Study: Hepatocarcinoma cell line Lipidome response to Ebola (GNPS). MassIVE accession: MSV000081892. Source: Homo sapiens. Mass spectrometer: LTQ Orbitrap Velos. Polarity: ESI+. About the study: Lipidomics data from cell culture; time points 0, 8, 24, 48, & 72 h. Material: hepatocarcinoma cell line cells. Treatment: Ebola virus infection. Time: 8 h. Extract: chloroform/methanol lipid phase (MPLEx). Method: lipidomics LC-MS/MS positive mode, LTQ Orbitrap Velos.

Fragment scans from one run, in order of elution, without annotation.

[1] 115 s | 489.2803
Ion m/z, INTENSITY
357.182, 99
359.272, 239
369.218, 157
385.228, 103
391.119, 128
401.344, 176
415.281, 89
429.255, 206
431.352, 177
453.690, 155
470.521, 108
471.323, 1000
472.258, 725
480.871, 616

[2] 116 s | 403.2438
Ion m/z, INTENSITY
197.143, 77
271.113, 136
283.238, 98
304.952, 80
326.260, 84
329.257, 162
352.170, 81
357.290, 109
358.340, 80
367.240, 148
368.224, 100
384.424, 99
385.262, 1000
386.202, 742

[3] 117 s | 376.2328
Ion m/z, INTENSITY
99.048, 430
111.138, 95
113.023, 123
115.018, 81
123.085, 70
125.124, 80
141.093, 60
157.025, 473
169.132, 83
171.184, 63
341.108, 421
357.394, 67
358.417, 283
359.165, 1000

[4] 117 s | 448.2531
Ion m/z, INTENSITY
97.102, 157
99.115, 181
113.084, 189
115.125, 173
123.142, 155
141.084, 153
157.103, 149
169.049, 357
318.199, 367
371.152, 133
413.215, 445
429.441, 106
430.328, 323
431.275, 1000

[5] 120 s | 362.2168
Ion m/z, INTENSITY
95.110, 51
97.121, 161
99.101, 173
101.086, 102
113.135, 157
123.096, 101
141.135, 54
156.986, 143
181.206, 44
232.079, 57
285.033, 40
302.289, 69
327.246, 61
345.189, 1000

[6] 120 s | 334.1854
Ion m/z, INTENSITY
97.119, 238
99.069, 252
101.056, 388
109.133, 229
113.099, 161
149.151, 181
157.092, 205
167.123, 169
169.060, 275
171.143, 249
298.152, 114
299.184, 208
316.289, 513
317.250, 1000

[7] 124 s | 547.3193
Ion m/z, INTENSITY
311.314, 392
389.350, 109
415.141, 129
417.257, 663
427.227, 112
449.110, 186
459.422, 213
487.341, 292
489.279, 154
503.256, 172
511.454, 201
512.319, 249
529.138, 1000
530.226, 487

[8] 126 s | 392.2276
Ion m/z, INTENSITY
97.130, 217
99.068, 229
101.080, 95
113.137, 284
115.102, 143
123.158, 157
157.073, 300
262.237, 126
332.240, 98
341.216, 101
356.368, 124
357.259, 385
374.307, 661
375.229, 1000

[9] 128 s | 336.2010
Ion m/z, INTENSITY
97.113, 80
99.057, 101
101.060, 87
218.180, 91
222.132, 139
276.242, 62
278.171, 89
285.262, 67
290.249, 77
292.212, 65
294.170, 68
301.291, 77
318.261, 1000
319.255, 222

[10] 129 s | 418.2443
Ion m/z, INTENSITY
111.078, 69
275.252, 69
320.889, 77
345.276, 70
359.113, 126
361.205, 107
363.154, 84
373.306, 97
374.345, 102
383.308, 187
384.293, 103
400.109, 115
401.253, 1000
402.206, 647

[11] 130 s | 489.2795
Ion m/z, INTENSITY
123.103, 108
359.100, 148
369.088, 214
391.138, 106
397.354, 87
401.310, 151
429.476, 110
431.375, 85
443.491, 96
454.276, 222
471.221, 1000
472.322, 859
477.897, 181
480.873, 500

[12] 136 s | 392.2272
Ion m/z, INTENSITY
99.096, 203
111.057, 111
113.147, 239
115.077, 156
123.147, 126
157.070, 198
262.110, 160
329.264, 124
332.306, 105
347.243, 97
357.012, 444
373.420, 193
374.277, 601
375.183, 1000

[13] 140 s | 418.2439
Ion m/z, INTENSITY
95.085, 516
99.044, 919
109.064, 495
109.100, 482
121.102, 598
123.080, 1000
123.117, 676
133.101, 532
179.073, 492
275.799, 552
279.088, 507
363.137, 702
401.264, 683
401.307, 633

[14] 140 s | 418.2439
Ion m/z, INTENSITY
123.123, 61
289.048, 54
319.231, 50
359.284, 165
361.221, 76
363.227, 97
373.301, 98
374.399, 47
375.343, 106
383.233, 129
384.241, 96
391.273, 87
401.208, 1000
402.182, 297

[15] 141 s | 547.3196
Ion m/z, INTENSITY
309.290, 93
311.164, 130
417.221, 312
459.378, 122
473.339, 89
485.421, 149
487.116, 241
489.312, 112
501.405, 95
503.420, 103
512.333, 204
528.656, 210
529.341, 1000
530.275, 463

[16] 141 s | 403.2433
Ion m/z, INTENSITY
123.092, 76
255.218, 100
271.232, 97
275.297, 72
343.209, 88
345.261, 77
347.182, 95
357.302, 172
359.149, 75
361.238, 76
375.335, 101
384.219, 228
385.232, 1000
386.200, 575

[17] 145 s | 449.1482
Ion m/z, INTENSITY
260.992, 85
337.024, 542
393.087, 1000
449.147, 143

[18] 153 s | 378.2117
Ion m/z, INTENSITY
97.041, 596
99.043, 822
101.090, 346
111.088, 335
113.091, 554
115.154, 751
123.057, 323
141.143, 499
155.032, 307
157.054, 495
248.108, 279
318.108, 297
360.167, 636
361.127, 1000

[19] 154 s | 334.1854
Ion m/z, INTENSITY
99.087, 160
101.136, 465
109.150, 181
113.068, 222
115.115, 166
141.148, 181
149.059, 182
157.104, 175
169.186, 212
171.132, 386
187.193, 158
274.243, 182
316.155, 948
317.225, 1000

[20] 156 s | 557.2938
Ion m/z, INTENSITY
199.162, 297
201.147, 96
343.272, 1000
411.204, 75
413.196, 34
482.294, 340
525.277, 68

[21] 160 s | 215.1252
Ion m/z, INTENSITY
83.120, 70
97.101, 171
119.159, 820
132.943, 57
137.163, 61
140.169, 55
141.159, 115
153.146, 53
155.095, 151
165.178, 174
185.075, 103
186.935, 109
196.075, 90
197.153, 1000

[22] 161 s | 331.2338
Ion m/z, INTENSITY
185.190, 1000
187.138, 86
199.181, 193
256.214, 125

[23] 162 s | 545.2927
Ion m/z, INTENSITY
185.143, 140
187.155, 170
199.114, 36
331.239, 1000
513.295, 41

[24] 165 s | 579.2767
Ion m/z, INTENSITY
335.201, 215
365.250, 509
421.202, 312
449.345, 271
461.283, 183
465.055, 204
491.318, 145
518.766, 152
519.405, 218
547.298, 1000
548.291, 242
560.646, 157
561.365, 490
562.232, 217

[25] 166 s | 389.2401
Ion m/z, INTENSITY
185.118, 64
199.138, 181
243.147, 107
288.184, 1000
288.786, 38
314.215, 84
357.211, 86
371.231, 43

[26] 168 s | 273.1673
Ion m/z, INTENSITY
157.107, 160
159.205, 168
173.086, 706
185.204, 368
191.135, 142
199.093, 183
201.124, 140
213.112, 408
215.194, 240
227.205, 384
233.224, 138
245.227, 179
255.185, 1000
256.067, 424

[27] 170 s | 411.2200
Ion m/z, INTENSITY
123.037, 192
209.089, 214
223.071, 246
237.169, 167
281.130, 377
295.192, 170
323.245, 410
329.115, 261
337.213, 166
351.237, 376
365.235, 194
379.300, 246
392.294, 229
393.212, 1000

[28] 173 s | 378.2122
Ion m/z, INTENSITY
97.094, 478
101.124, 260
113.049, 298
115.125, 350
123.158, 304
141.089, 254
157.100, 549
187.132, 350
248.189, 370
345.260, 491
346.393, 220
359.195, 226
360.346, 1000
361.289, 756

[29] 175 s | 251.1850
Ion m/z, INTENSITY
59.073, 393
109.058, 36
117.095, 1000
123.042, 214
135.096, 159
163.054, 56
175.110, 892
187.210, 67
191.153, 134
193.161, 244
205.110, 85
209.076, 166
215.110, 109
233.151, 842

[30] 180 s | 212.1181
Ion m/z, INTENSITY
83.107, 35
94.128, 110
124.101, 62
132.963, 43
152.114, 266
153.106, 152
154.201, 83
155.123, 44
165.153, 260
166.152, 315
181.035, 42
193.086, 189
194.184, 1000

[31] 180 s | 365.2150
Ion m/z, INTENSITY
123.113, 125
193.138, 82
251.214, 117
252.095, 102
265.252, 113
277.135, 167
305.192, 266
307.209, 149
319.241, 185
320.906, 79
329.288, 177
333.179, 123
347.271, 1000
365.216, 207

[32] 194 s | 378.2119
Ion m/z, INTENSITY
85.119, 187
97.031, 492
99.119, 613
101.066, 387
111.092, 372
113.152, 424
115.152, 492
123.104, 241
141.105, 330
155.157, 241
157.018, 524
248.191, 550
360.214, 1000
361.283, 572

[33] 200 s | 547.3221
Ion m/z, INTENSITY
123.106, 112
311.277, 285
347.351, 117
417.320, 498
427.238, 157
449.146, 183
459.236, 198
487.396, 189
489.368, 199
511.559, 123
512.238, 281
528.686, 300
529.399, 1000
530.339, 567

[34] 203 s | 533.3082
Ion m/z, INTENSITY
294.788, 114
403.236, 490
413.216, 174
435.197, 198
445.182, 205
459.341, 187
473.289, 451
475.292, 167
487.380, 149
497.985, 383
514.718, 391
515.442, 1000
516.310, 580
524.854, 591

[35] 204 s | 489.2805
Ion m/z, INTENSITY
329.251, 78
359.277, 98
369.292, 83
375.272, 82
391.122, 156
401.304, 94
415.255, 85
429.155, 206
431.336, 130
443.394, 144
454.313, 142
471.257, 1000
472.309, 655
480.880, 566

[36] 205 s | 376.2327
Ion m/z, INTENSITY
97.133, 145
99.051, 434
113.057, 154
115.111, 113
123.139, 107
125.068, 78
146.088, 314
147.115, 143
157.105, 613
299.057, 98
340.653, 106
341.311, 317
358.304, 295
359.169, 1000

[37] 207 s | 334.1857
Ion m/z, INTENSITY
99.089, 221
109.095, 145
113.129, 263
115.110, 189
149.087, 128
157.103, 192
167.117, 112
169.143, 162
171.202, 217
257.213, 143
271.145, 115
299.210, 214
316.240, 539
317.137, 1000

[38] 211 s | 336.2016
Ion m/z, INTENSITY
97.083, 110
99.104, 59
101.012, 70
115.098, 86
123.145, 129
206.232, 73
218.243, 74
222.158, 129
276.240, 158
285.070, 73
300.236, 125
301.120, 105
318.220, 1000
319.158, 290

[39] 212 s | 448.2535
Ion m/z, INTENSITY
99.035, 161
101.030, 99
109.031, 97
113.064, 169
115.054, 217
123.069, 147
141.149, 111
157.055, 125
169.022, 278
318.146, 333
413.217, 285
429.347, 100
430.234, 283
431.189, 1000

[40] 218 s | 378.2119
Ion m/z, INTENSITY
97.117, 639
99.131, 840
111.055, 510
113.106, 591
115.144, 926
123.164, 512
141.185, 431
157.149, 464
248.109, 867
315.283, 247
318.303, 288
343.301, 308
360.239, 1000
361.204, 998

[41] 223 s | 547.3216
Ion m/z, INTENSITY
311.293, 192
417.368, 466
427.231, 145
459.251, 198
471.375, 132
487.334, 215
489.381, 167
503.438, 140
511.423, 142
512.251, 193
515.476, 134
528.527, 153
529.393, 1000
530.315, 500

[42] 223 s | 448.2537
Ion m/z, INTENSITY
97.121, 172
99.088, 140
111.140, 128
113.050, 191
115.070, 193
141.137, 120
157.144, 182
169.085, 203
301.217, 128
318.181, 407
413.222, 360
429.399, 125
430.318, 366
431.252, 1000

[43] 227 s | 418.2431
Ion m/z, INTENSITY
97.114, 83
99.086, 127
111.047, 51
113.069, 94
123.116, 90
137.111, 62
157.114, 78
171.129, 61
288.245, 47
341.313, 114
383.137, 224
399.238, 57
400.267, 197
401.196, 1000

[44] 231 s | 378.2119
Ion m/z, INTENSITY
95.117, 267
99.054, 993
101.049, 535
111.144, 349
113.093, 732
123.115, 372
131.063, 204
141.121, 632
155.085, 256
157.173, 475
248.186, 342
343.228, 339
360.307, 865
361.247, 1000

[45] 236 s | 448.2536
Ion m/z, INTENSITY
99.016, 135
112.982, 246
115.084, 138
123.051, 148
124.960, 125
140.994, 141
157.171, 143
169.057, 245
204.111, 134
318.149, 390
371.120, 126
413.179, 265
430.349, 291
431.197, 1000

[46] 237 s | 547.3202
Ion m/z, INTENSITY
311.244, 193
361.154, 103
417.172, 404
449.153, 162
459.289, 112
470.321, 108
473.325, 119
487.180, 314
489.375, 135
511.421, 144
512.347, 218
515.310, 166
529.232, 1000
530.280, 534

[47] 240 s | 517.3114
Ion m/z, INTENSITY
255.115, 133
327.199, 143
387.225, 262
397.320, 156
419.140, 101
429.269, 165
443.283, 146
457.380, 312
459.319, 119
481.507, 114
482.277, 203
499.220, 1000
500.242, 621
517.305, 164

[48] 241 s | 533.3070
Ion m/z, INTENSITY
343.115, 160
403.215, 340
435.102, 121
445.296, 241
457.228, 128
459.143, 160
473.310, 182
475.350, 245
497.447, 194
498.318, 205
514.214, 122
515.400, 1000
516.294, 583
524.898, 526

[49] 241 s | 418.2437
Ion m/z, INTENSITY
90.124, 350
95.085, 525
97.064, 638
99.044, 626
109.101, 534
111.081, 442
123.080, 1000
139.076, 354
149.096, 345
171.118, 372
214.896, 352
250.105, 373
284.233, 353
401.305, 451

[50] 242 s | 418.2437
Ion m/z, INTENSITY
123.138, 79
289.252, 93
315.353, 60
321.240, 78
341.249, 60
359.161, 102
361.314, 117
363.190, 57
375.227, 69
383.319, 132
384.281, 103
391.155, 67
401.285, 1000
402.244, 418

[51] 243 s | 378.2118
Ion m/z, INTENSITY
97.089, 608
99.097, 786
101.136, 428
111.127, 301
113.109, 486
115.050, 692
123.157, 410
141.158, 340
157.138, 614
248.123, 568
315.210, 197
320.348, 222
360.265, 1000
361.203, 690

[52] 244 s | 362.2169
Ion m/z, INTENSITY
97.132, 196
101.138, 52
111.142, 153
113.145, 179
115.085, 68
125.120, 52
141.123, 72
157.104, 157
215.147, 67
232.176, 80
295.231, 48
327.194, 76
343.363, 59
345.238, 1000

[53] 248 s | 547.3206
Ion m/z, INTENSITY
311.316, 177
417.256, 513
449.148, 142
473.287, 143
485.437, 131
487.206, 385
489.358, 244
501.355, 190
503.345, 231
511.455, 171
512.356, 283
528.606, 266
529.366, 1000
530.279, 497

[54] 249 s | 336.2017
Ion m/z, INTENSITY
99.048, 74
101.127, 162
115.142, 100
137.148, 78
169.085, 99
179.196, 60
222.209, 160
276.180, 66
278.314, 80
285.209, 76
300.166, 164
301.043, 211
318.223, 1000
319.186, 433

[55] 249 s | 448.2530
Ion m/z, INTENSITY
97.075, 161
99.070, 200
109.060, 126
113.110, 133
115.066, 197
123.138, 158
157.009, 196
169.147, 331
318.148, 408
392.209, 149
413.115, 379
429.437, 180
430.312, 351
431.299, 1000

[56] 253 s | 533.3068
Ion m/z, INTENSITY
401.238, 142
403.228, 367
445.256, 158
471.395, 129
473.391, 342
475.272, 344
477.318, 146
487.381, 137
497.599, 155
498.262, 247
514.429, 134
515.408, 1000
516.389, 456
524.893, 474

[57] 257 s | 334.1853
Ion m/z, INTENSITY
97.136, 339
101.090, 258
113.126, 248
115.099, 294
123.064, 179
141.115, 161
149.040, 209
157.182, 140
167.107, 141
169.059, 219
171.177, 467
299.176, 160
316.138, 390
317.199, 1000

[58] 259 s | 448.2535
Ion m/z, INTENSITY
99.022, 205
113.051, 177
115.092, 205
123.059, 146
141.001, 141
157.073, 158
169.088, 251
204.122, 149
318.194, 483
391.178, 169
392.131, 646
413.124, 321
430.412, 369
431.216, 1000

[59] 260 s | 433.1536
Ion m/z, INTENSITY
215.232, 93
222.950, 67
245.081, 111
271.211, 78
279.117, 228
321.153, 267
335.199, 616
377.096, 1000
387.224, 54
389.342, 50
398.314, 53
414.456, 71
415.303, 527
416.283, 317

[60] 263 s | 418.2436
Ion m/z, INTENSITY
99.045, 680
109.101, 498
113.060, 562
123.081, 1000
123.117, 573
188.806, 424
239.129, 431
245.094, 896
280.867, 390
321.118, 402
359.760, 322
362.394, 351
401.270, 578
418.248, 756

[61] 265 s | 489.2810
Ion m/z, INTENSITY
359.341, 196
391.077, 121
401.180, 128
415.217, 92
429.266, 158
431.324, 136
433.144, 121
443.334, 89
453.412, 102
454.304, 176
470.425, 156
471.307, 1000
472.320, 516
480.984, 576

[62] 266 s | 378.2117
Ion m/z, INTENSITY
99.096, 914
101.138, 309
111.113, 256
113.133, 642
115.054, 801
123.160, 390
141.141, 640
142.138, 228
155.139, 193
157.143, 437
231.080, 264
248.121, 1000
360.407, 859
361.291, 897

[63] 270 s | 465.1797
Ion m/z, INTENSITY
331.126, 46
387.164, 616
409.129, 234
433.171, 1000
447.258, 36

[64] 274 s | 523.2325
Ion m/z, INTENSITY
267.192, 80
335.228, 100
363.424, 83
391.359, 85
393.158, 112
409.340, 98
425.096, 84
449.313, 110
463.296, 224
465.191, 1000
487.428, 88
504.573, 224
505.310, 434
506.056, 114

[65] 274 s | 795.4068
Ion m/z, INTENSITY
110.097, 32
116.071, 64
185.129, 849
187.144, 364
199.145, 122
256.203, 51
331.235, 1000
795.409, 270

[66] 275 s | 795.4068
Ion m/z, INTENSITY
185.100, 181
187.128, 106
199.119, 36
331.175, 1000
609.278, 348
663.366, 84
763.493, 37

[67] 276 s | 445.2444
Ion m/z, INTENSITY
285.278, 82
347.195, 115
357.238, 104
385.128, 143
387.256, 159
389.070, 128
399.290, 144
409.268, 170
410.358, 117
426.419, 181
427.317, 1000
428.177, 587
429.085, 194
436.821, 229

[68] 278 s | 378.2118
Ion m/z, INTENSITY
95.070, 189
97.135, 471
99.015, 723
101.125, 390
111.108, 424
113.050, 473
115.147, 550
123.125, 329
141.072, 244
157.092, 379
231.016, 199
248.229, 312
360.191, 1000
361.196, 591

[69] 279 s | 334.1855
Ion m/z, INTENSITY
99.119, 345
101.109, 489
109.112, 142
113.100, 295
115.156, 296
123.129, 239
141.157, 154
149.127, 153
157.185, 183
169.218, 428
171.047, 353
298.994, 231
316.302, 838
317.222, 1000

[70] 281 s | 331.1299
Ion m/z, INTENSITY
83.026, 77
175.032, 616
181.025, 70
185.190, 40
227.113, 98
231.047, 403
275.063, 1000
313.184, 143
314.087, 36

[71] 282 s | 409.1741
Ion m/z, INTENSITY
123.108, 94
223.164, 79
235.247, 74
237.019, 98
279.151, 88
295.167, 102
309.143, 75
321.307, 94
349.203, 197
351.186, 131
363.285, 152
373.290, 158
390.331, 199
391.272, 1000

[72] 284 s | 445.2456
Ion m/z, INTENSITY
235.280, 130
255.284, 172
281.103, 133
341.324, 131
357.188, 201
363.450, 133
394.081, 132
401.309, 171
410.384, 294
416.198, 161
427.211, 1000
428.401, 549
429.124, 226
436.856, 496

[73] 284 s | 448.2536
Ion m/z, INTENSITY
97.126, 186
99.056, 242
109.121, 187
112.979, 188
115.110, 288
123.130, 233
141.048, 180
157.120, 196
169.086, 425
318.187, 551
413.129, 425
429.376, 160
430.376, 552
431.320, 1000

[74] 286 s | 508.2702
Ion m/z, INTENSITY
122.052, 1000
123.134, 82
157.023, 134
378.305, 131
393.267, 85
419.365, 99
445.401, 88
447.450, 96
448.351, 90
450.244, 108
473.286, 164
489.365, 288
490.334, 704
491.354, 334

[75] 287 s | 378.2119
Ion m/z, INTENSITY
95.059, 228
97.049, 701
99.092, 784
101.098, 592
111.086, 308
113.099, 411
123.165, 342
141.101, 531
157.100, 262
248.240, 567
318.224, 229
343.147, 263
360.280, 1000
361.129, 817

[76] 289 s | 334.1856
Ion m/z, INTENSITY
99.015, 278
101.111, 377
109.117, 137
113.059, 218
115.137, 196
124.988, 148
149.148, 260
156.846, 235
167.017, 226
169.115, 359
171.099, 262
204.108, 129
316.270, 647
317.161, 1000

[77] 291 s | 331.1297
Ion m/z, INTENSITY
83.092, 88
101.136, 48
123.090, 66
175.091, 461
181.119, 59
185.150, 79
227.097, 109
231.054, 329
271.339, 99
273.213, 60
275.087, 1000
295.262, 62
313.212, 539
314.216, 145

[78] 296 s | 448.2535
Ion m/z, INTENSITY
97.112, 131
113.098, 132
115.098, 136
123.050, 146
169.117, 226
318.182, 344
353.205, 658
354.211, 396
391.141, 1000
392.159, 444
413.247, 239
429.381, 131
430.380, 331
431.253, 649

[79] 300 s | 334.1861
Ion m/z, INTENSITY
99.106, 193
109.059, 216
111.026, 225
113.123, 491
115.139, 237
123.141, 165
131.152, 200
149.097, 185
167.067, 310
169.179, 281
171.147, 320
299.342, 184
316.301, 554
317.185, 1000

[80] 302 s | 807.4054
Ion m/z, INTENSITY
199.088, 409
201.131, 133
343.184, 760
661.347, 276
663.440, 132
677.462, 65
706.414, 93
732.415, 1000
747.564, 38
789.591, 53

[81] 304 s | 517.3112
Ion m/z, INTENSITY
239.156, 89
300.339, 95
311.158, 115
385.104, 128
387.245, 219
429.320, 138
440.373, 107
443.372, 125
457.198, 260
459.180, 344
481.451, 137
482.254, 185
499.355, 1000
500.341, 520

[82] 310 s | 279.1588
Ion m/z, INTENSITY
109.101, 130
121.101, 126
123.080, 118
123.117, 117
137.096, 318
139.112, 88
149.023, 1000
151.112, 87
191.106, 84
219.174, 87
261.147, 113
261.183, 82
261.221, 194
279.157, 780

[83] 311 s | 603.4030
Ion m/z, INTENSITY
545.384, 1000
585.456, 225
586.461, 167

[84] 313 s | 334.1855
Ion m/z, INTENSITY
97.082, 277
99.100, 312
101.118, 334
109.010, 245
111.053, 200
113.058, 258
115.145, 248
167.056, 204
169.184, 331
171.133, 342
274.238, 204
298.876, 328
316.203, 1000
317.130, 910

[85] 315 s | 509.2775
Ion m/z, INTENSITY
251.224, 72
265.218, 84
321.256, 76
377.227, 76
379.247, 139
395.350, 75
421.249, 76
449.185, 333
451.271, 96
453.293, 1000
463.442, 153
473.360, 142
490.403, 206
491.364, 772

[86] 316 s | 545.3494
Ion m/z, INTENSITY
269.076, 156
328.245, 141
339.200, 201
341.198, 135
355.218, 200
415.260, 445
441.173, 181
468.253, 185
485.397, 166
487.047, 167
509.328, 156
510.322, 346
527.401, 1000
528.315, 424

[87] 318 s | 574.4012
Ion m/z, INTENSITY
211.177, 78
369.386, 73
383.370, 67
401.139, 92
443.306, 71
444.343, 87
497.389, 105
516.290, 104
523.431, 95
538.398, 104
539.340, 605
555.598, 201
556.421, 588
557.339, 1000

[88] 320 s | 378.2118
Ion m/z, INTENSITY
97.047, 584
99.094, 791
101.114, 331
111.135, 378
113.084, 362
115.114, 750
123.102, 337
141.157, 529
155.177, 250
157.016, 512
248.168, 320
359.411, 256
360.293, 979
361.236, 1000

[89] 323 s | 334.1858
Ion m/z, INTENSITY
99.093, 198
101.048, 316
111.111, 165
113.062, 146
115.068, 306
149.120, 145
157.041, 208
169.074, 229
171.080, 217
204.139, 136
274.218, 130
299.216, 139
316.188, 786
317.150, 1000

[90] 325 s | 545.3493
Ion m/z, INTENSITY
267.201, 352
355.115, 332
401.342, 289
415.330, 560
433.207, 286
457.354, 293
470.513, 276
486.346, 449
487.236, 338
509.711, 356
510.416, 273
527.390, 1000
528.289, 780
536.344, 424

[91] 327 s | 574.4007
Ion m/z, INTENSITY
313.283, 51
401.272, 51
444.297, 79
485.562, 51
497.355, 83
499.436, 53
516.574, 50
521.210, 63
523.405, 54
538.263, 54
539.405, 309
555.554, 180
556.470, 1000
557.406, 825
